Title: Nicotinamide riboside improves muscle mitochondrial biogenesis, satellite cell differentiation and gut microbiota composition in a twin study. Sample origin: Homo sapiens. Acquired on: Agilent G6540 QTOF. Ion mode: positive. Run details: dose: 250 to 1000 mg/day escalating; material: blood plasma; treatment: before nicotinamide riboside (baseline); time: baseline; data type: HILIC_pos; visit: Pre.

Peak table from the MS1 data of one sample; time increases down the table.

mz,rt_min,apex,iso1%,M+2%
210.161,1.31,6.0e2,-,-
541.449,1.31,5.8e2,-,-
1253.902,1.31,5.6e2,-,-
1255.915,1.31,5.4e2,-,-
680.512,1.31,3.9e2,-,-
989.655,1.32,2.4e3,58,-
590.321,1.32,1.3e3,-,-
292.156,1.32,1.3e3,-,-
1135.668,1.32,1.0e3,-,-
1137.678,1.32,7.3e2,-,-
381.339,1.32,5.7e2,-,-
262.253,1.32,5.6e2,-,-
601.470,1.32,5.0e2,-,-
691.539,1.32,4.5e2,-,-
347.314,1.32,3.9e2,-,-
272.186,1.33,2.3e3,-,-
167.092,1.33,1.8e3,-,-
566.321,1.33,1.6e3,47,-
582.295,1.33,1.2e3,-,-
1037.655,1.33,1.1e3,-,-
1061.653,1.33,7.9e2,-,-
256.176,1.33,5.1e2,-,-
536.370,1.34,2.1e3,32,-
562.326,1.34,1.6e3,-,-
777.514,1.34,6.9e2,-,-
1120.608,1.34,4.5e2,-,-
1073.743,1.34,4.5e2,-,-
1089.686,1.35,2.5e3,63,-
136.048,1.35,1.3e3,-,-
623.286,1.35,7.9e2,-,-
1100.646,1.35,5.2e2,-,-
152.022,1.36,8.2e2,-,-
1593.078,1.36,7.6e2,-,-
506.360,1.37,1.9e3,-,-
1569.080,1.37,1.5e3,71,58
59.060,1.37,1.3e3,-,-
72.044,1.37,9.1e2,-,-
172.119,1.37,7.8e2,-,-
175.987,1.37,6.4e2,-,-
286.200,1.37,4.6e2,-,-
688.521,1.37,4.2e2,-,-
1588.038,1.38,7.0e2,120,-
523.191,1.38,5.5e2,-,-
1086.667,1.38,5.1e2,-,-
1084.670,1.38,4.4e2,-,-
1136.620,1.38,3.9e2,-,-
672.289,1.39,1.5e3,-,-
283.103,1.39,1.3e3,-,-
621.270,1.39,1.2e3,-,-
416.317,1.39,1.0e3,-,-
151.061,1.39,8.1e2,-,-
1565.047,1.39,7.5e2,106,-
453.400,1.39,6.5e2,-,-
702.538,1.39,6.0e2,-,-
564.309,1.39,5.9e2,-,-
1098.632,1.39,5.7e2,-,-
810.493,1.39,4.3e2,-,-
560.310,1.41,2.4e3,32,-
351.244,1.41,1.7e3,68,-
682.327,1.41,1.7e3,35,-
330.227,1.41,1.6e3,23,-
1096.610,1.41,1.1e3,-,-
239.148,1.41,9.9e2,-,-
550.322,1.41,6.4e2,-,-
339.287,1.41,6.0e2,-,-
1106.614,1.42,2.1e3,58,-
271.166,1.42,1.2e3,-,-
217.015,1.42,1.2e3,-,-
219.012,1.42,7.9e2,-,-
1069.146,1.42,7.9e2,-,-
425.369,1.42,5.7e2,-,-
659.514,1.42,4.4e2,-,-
762.587,1.42,4.2e2,-,-
1104.600,1.43,2.6e3,-,-
558.295,1.43,2.6e3,24,-
502.330,1.43,2.5e3,33,-
257.113,1.43,8.3e2,-,-
583.256,1.43,6.3e2,-,-
1051.712,1.43,5.9e2,-,-
1279.916,1.43,4.3e2,86,83
1535.007,1.44,2.0e3,67,63
963.641,1.44,1.2e3,52,-
1043.132,1.44,1.1e3,71,-
1068.589,1.44,9.9e2,-,-
782.967,1.44,9.4e2,141,-
1007.696,1.44,8.5e2,-,-
1042.129,1.44,8.3e2,-,-
1053.624,1.44,7.4e2,86,-
337.275,1.44,6.8e2,-,-
1277.901,1.44,5.4e2,84,-
581.242,1.44,4.0e2,-,-
1030.634,1.45,2.6e3,68,-
166.063,1.45,2.4e3,-,-
258.111,1.45,2.2e3,-,-
1278.799,1.45,5.6e2,-,-
1533.993,1.45,5.4e2,-,-
782.466,1.45,5.0e2,-,-
384.350,1.45,4.6e2,-,-
344.242,1.45,4.0e2,-,-
313.274,1.46,1.8e3,-,-
